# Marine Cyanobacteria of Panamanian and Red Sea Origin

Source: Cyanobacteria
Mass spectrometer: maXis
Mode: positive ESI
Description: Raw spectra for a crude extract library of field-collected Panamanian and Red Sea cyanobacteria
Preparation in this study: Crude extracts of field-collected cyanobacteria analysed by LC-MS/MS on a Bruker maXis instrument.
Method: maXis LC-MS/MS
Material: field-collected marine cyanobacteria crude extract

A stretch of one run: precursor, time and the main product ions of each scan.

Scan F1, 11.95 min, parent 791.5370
122.0969 20
146.1240 11
317.2047 20
462.2564 10
497.3124 32
787.5465 13
788.5449 19
788.6591 13
789.5538 16
791.5295 100

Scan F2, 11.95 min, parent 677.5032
293.1666 10
294.1382 13
335.2251 9
421.2534 8
513.5195 9
673.4828 10
674.4684 39
675.4717 37
675.9484 12
677.4965 100

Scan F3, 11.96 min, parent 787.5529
122.0923 27
194.1373 24
306.1199 24
497.3219 33
744.5327 21
769.6459 24
783.5027 25
784.5490 29
785.6172 35
787.5443 100

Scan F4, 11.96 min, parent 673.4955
250.1425 36
251.0948 52
252.0944 48
269.1018 55
294.1347 35
325.1671 100
326.1629 34
495.4990 35
610.4641 56
611.4744 36

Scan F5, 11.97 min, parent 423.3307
97.1030 5
109.0960 5
391.2513 3
405.3268 5
407.2932 9
421.1989 10
423.3249 100

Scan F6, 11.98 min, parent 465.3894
241.1381 7
308.2031 12
309.2064 13
322.2534 19
336.2614 6
353.2555 9
368.3839 8
420.3340 13
421.3313 8
465.3843 100

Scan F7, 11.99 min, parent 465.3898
196.0754 9
280.2094 15
308.2016 19
309.2049 12
322.2448 14
412.2747 8
420.3238 11
445.2756 7
463.2975 8
465.3834 100

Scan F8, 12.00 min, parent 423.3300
149.0212 33
205.2307 53
393.2745 44
395.2596 49
407.2906 63
407.3497 50
408.2865 82
421.2039 100

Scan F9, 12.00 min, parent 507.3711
109.1095 19
133.0885 21
151.0454 19
205.1537 20
285.1281 19
339.3433 35
359.1474 19
466.3737 23
504.0805 23
505.3482 100

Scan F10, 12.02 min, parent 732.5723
236.1509 43
264.2690 30
300.2886 36
449.2269 24
468.3386 46
500.3978 26
538.5227 38
556.5342 100
557.5333 60
732.5696 75

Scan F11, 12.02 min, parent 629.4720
131.0837 64
163.0772 44
185.1356 69
308.1462 47
411.2714 67
432.2402 49
520.3242 100
627.3064 68
627.4305 73
627.5125 47

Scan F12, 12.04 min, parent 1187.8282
605.4025 100
606.4064 36
607.4080 14

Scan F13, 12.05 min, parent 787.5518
254.1618 40
282.1500 37
300.1585 67
323.1575 40
346.1646 59
705.5370 46
726.4925 59
727.5221 100
728.5217 50
785.6486 41

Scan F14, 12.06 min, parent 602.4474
161.0606 34
179.0714 29
207.0659 62
225.0761 100
299.1500 19
411.2723 21
433.2553 31
545.3823 32
600.4240 20
602.4396 74

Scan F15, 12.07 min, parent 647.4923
158.1273 8
264.2675 12
547.0077 8
628.5305 8
644.4501 12
644.4918 16
645.3807 8
645.4671 12
645.5852 10
647.4855 100

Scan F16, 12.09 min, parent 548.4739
243.2128 19
252.2328 27
260.2372 39
261.2354 21
278.2480 25
366.3041 30
494.4340 21
512.4446 62
530.4556 100
531.4583 54

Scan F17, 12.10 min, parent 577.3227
264.1218 16
282.1355 8
338.1959 12
435.2605 14
447.2204 12
507.2727 11
535.2692 63
536.2739 31
560.5434 11
577.3179 100

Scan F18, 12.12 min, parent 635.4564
521.2910 12
523.3210 9
524.3267 13
550.2590 14
609.2941 10
632.4186 20
632.9149 10
633.4323 51
633.5985 12
635.4505 100

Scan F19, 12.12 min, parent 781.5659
300.1599 64
318.1699 32
328.1534 50
346.1634 100
347.1656 26
364.1761 34
420.2369 53
614.3636 31
726.4917 68
727.4960 27

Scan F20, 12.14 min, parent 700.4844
122.0967 7
256.1346 7
262.2538 9
274.1450 17
302.1378 7
320.1489 14
528.3305 11
640.4515 14
641.4618 8
700.4744 100

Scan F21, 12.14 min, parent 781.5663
282.1503 44
300.1593 60
318.1679 40
346.1653 100
364.1768 32
420.2378 53
614.3682 51
666.4712 28
726.4884 94
727.5051 33

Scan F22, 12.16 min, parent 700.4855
256.1340 11
274.1432 10
302.1371 9
320.1505 25
416.2027 6
528.3295 17
529.3332 6
588.3451 9
640.4512 14
700.4758 100

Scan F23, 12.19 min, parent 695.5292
228.1390 32
256.1329 37
274.1434 60
302.1431 43
320.1501 100
394.2221 34
416.2047 25
506.3464 34
528.3315 52
640.4534 54

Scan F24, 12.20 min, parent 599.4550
225.0769 9
488.2983 9
489.3010 8
523.4119 9
596.4565 13
596.6309 10
597.3048 21
597.4578 9
597.6140 9
599.4467 100

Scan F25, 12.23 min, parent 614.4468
122.0964 8
311.2085 7
311.2553 9
320.1524 8
390.1823 10
502.3105 23
503.3124 7
612.5538 11
612.5951 9
614.4396 100

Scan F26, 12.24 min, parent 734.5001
236.1523 63
449.2153 42
468.3289 46
500.3922 41
561.3368 82
562.3373 29
673.4646 71
674.4623 33
731.5285 38
732.5713 100

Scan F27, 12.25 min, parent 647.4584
311.0749 3
423.2014 13
424.1981 4
517.3121 4
535.3258 30
536.3292 9
537.3318 2
644.5352 2
645.4881 2
647.4501 100

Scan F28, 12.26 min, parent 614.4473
239.0934 2
275.1931 2
316.1082 2
390.1883 9
391.1908 5
428.2373 3
502.3140 24
503.3163 9
612.6153 3
614.4396 100

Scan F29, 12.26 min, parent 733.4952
146.1166 9
236.1492 12
449.2137 12
468.3307 9
561.3393 23
562.3431 9
621.3594 11
673.4650 14
731.5265 9
733.4874 100

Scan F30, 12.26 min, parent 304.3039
91.0553 11
212.2368 17
213.2374 5
235.0895 9
304.2994 100

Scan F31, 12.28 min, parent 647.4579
311.0711 3
405.1871 4
423.1991 10
424.2008 4
517.3142 3
535.3245 22
536.3252 13
537.3294 2
645.4836 3
647.4502 100

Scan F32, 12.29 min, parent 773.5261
146.1193 8
345.2127 10
593.5477 7
757.6885 9
770.5475 10
770.7487 14
771.4839 10
771.5463 8
771.7579 18
773.5178 100

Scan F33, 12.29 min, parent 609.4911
105.0693 29
121.0621 24
150.0876 24
202.1238 29
204.1366 81
276.1235 39
294.1360 57
350.1987 65
390.1865 35
502.3139 100

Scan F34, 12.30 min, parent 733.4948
146.1173 52
236.1488 31
468.3312 30
500.3947 21
561.3400 33
621.3676 16
673.4625 38
674.4689 17
731.5257 20
733.4855 100

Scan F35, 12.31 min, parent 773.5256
146.1148 12
264.2610 9
679.4667 8
769.5138 9
769.5596 15
770.5715 14
770.6486 9
770.7456 8
771.6412 12
773.5143 100

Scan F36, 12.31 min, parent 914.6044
146.1168 10
305.0981 11
351.1071 18
559.2295 11
591.2524 14
637.2864 11
854.5718 16
857.6035 11
911.6129 10
914.5955 100

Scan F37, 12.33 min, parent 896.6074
506.3812 15
620.4478 59
621.4517 27
703.4846 37
704.4858 15
735.5141 41
736.5098 21
893.5588 13
894.5525 14
896.5955 100

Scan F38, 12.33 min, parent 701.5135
108.0817 10
274.1400 16
302.1392 8
375.1937 8
432.2266 10
459.3215 22
589.3823 10
640.4521 8
699.3743 13
701.5065 100

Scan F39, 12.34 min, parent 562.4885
243.2095 19
260.2361 24
266.2467 31
274.2545 19
275.2358 20
380.3147 30
526.4620 45
544.4720 100
545.4727 64
559.3787 20

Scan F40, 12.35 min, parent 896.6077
337.1260 13
506.3795 17
539.2373 16
620.4501 65
621.4542 33
703.4824 24
735.5122 45
736.5112 32
893.5613 15
896.5967 100

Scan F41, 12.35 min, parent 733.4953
236.1469 14
468.3300 11
500.3918 12
561.3442 17
673.4648 24
674.4612 16
730.5276 12
731.5164 14
731.5936 11
733.4863 100

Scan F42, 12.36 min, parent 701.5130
239.1317 42
246.1545 40
302.1349 64
459.3157 42
460.3252 43
482.2701 46
589.3922 100
593.3246 44
641.4500 47
699.5717 77

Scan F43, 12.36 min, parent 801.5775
122.0951 20
146.1160 14
195.0010 11
313.2729 10
497.3087 17
798.5842 11
798.7693 18
799.5436 23
799.6050 18
801.5681 100

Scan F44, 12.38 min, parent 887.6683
535.2744 20
549.2529 23
591.2614 34
608.2610 27
609.2692 29
610.2721 33
775.5338 24
885.5989 19
885.6599 33
887.6559 100

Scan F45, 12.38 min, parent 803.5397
123.1177 12
146.1181 17
275.0891 12
309.0972 19
311.1123 18
497.3085 22
800.5312 13
801.5689 40
801.6332 16
803.5295 100

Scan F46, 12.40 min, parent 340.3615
123.1120 5
197.1095 4
256.2631 9
257.2614 4
284.2946 5
290.1380 6
322.3476 5
338.3396 13
340.3577 100

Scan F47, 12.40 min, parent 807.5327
265.1071 13
293.1012 14
311.1122 18
497.3065 19
498.3042 16
803.5242 41
804.5284 31
805.5116 34
805.5951 21
807.5223 100

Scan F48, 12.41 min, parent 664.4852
273.1547 12
290.2138 12
440.2323 22
552.3521 26
565.4988 16
661.4844 14
662.4701 11
662.5244 13
662.6617 12
664.4769 100

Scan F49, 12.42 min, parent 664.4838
278.1393 13
280.1594 14
288.1182 14
380.2005 19
440.2246 32
565.4954 27
661.4630 17
662.4448 23
662.4869 22
664.4757 100

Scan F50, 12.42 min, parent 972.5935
146.1213 5
156.1002 7
184.0968 78
185.0995 6
226.1434 100
227.1467 17
313.2769 7
535.2570 5
970.7249 5
972.5804 53

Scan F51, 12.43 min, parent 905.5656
349.1286 54
367.1442 24
406.1826 29
609.2476 30
627.2468 32
628.2535 28
845.5462 21
901.5979 50
902.5915 100
903.5957 56

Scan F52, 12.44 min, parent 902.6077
349.1284 33
406.1803 18
609.2621 16
626.2344 16
627.2327 44
628.2455 26
846.5490 17
899.5955 73
900.5953 56
902.5961 100

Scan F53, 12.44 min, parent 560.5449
165.1660 14
260.2335 55
266.2475 13
362.3072 17
380.3147 33
508.4578 18
526.4599 19
544.4715 100
545.4728 50
558.4756 17

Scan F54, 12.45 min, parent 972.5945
110.0613 6
140.1053 9
156.1024 8
184.0959 92
185.0986 8
186.0979 6
226.1433 100
227.1456 17
810.5300 7
968.6420 6

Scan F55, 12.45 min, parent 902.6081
349.1270 26
360.1783 16
406.1874 19
627.2347 15
839.5721 17
843.5809 16
845.5391 23
899.5936 38
900.5866 52
902.5958 100

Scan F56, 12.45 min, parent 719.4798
169.1099 30
236.1495 41
265.0730 28
470.3455 32
486.3803 40
607.3354 39
663.5250 22
716.5834 24
717.3553 25
717.5467 100

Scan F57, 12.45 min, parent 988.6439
146.1185 38
219.1430 36
358.2085 29
393.1567 45
414.1882 37
450.2113 28
928.6010 90
931.5663 32
985.6281 96
986.6137 100

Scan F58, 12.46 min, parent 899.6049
303.1220 81
349.1273 67
607.2573 68
625.2639 73
842.5692 77
843.5811 74
845.5283 77
896.5877 100
896.6273 70
897.6120 72

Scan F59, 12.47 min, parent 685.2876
214.1595 14
565.1951 20
567.1937 23
607.2531 35
608.2447 25
667.2669 27
668.2604 30
669.2592 20
683.4519 15
685.2794 100

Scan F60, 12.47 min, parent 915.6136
351.1068 43
531.2451 55
535.2700 50
591.2577 81
592.2573 59
635.2905 56
637.3018 50
857.6138 64
912.6624 62
913.5909 100
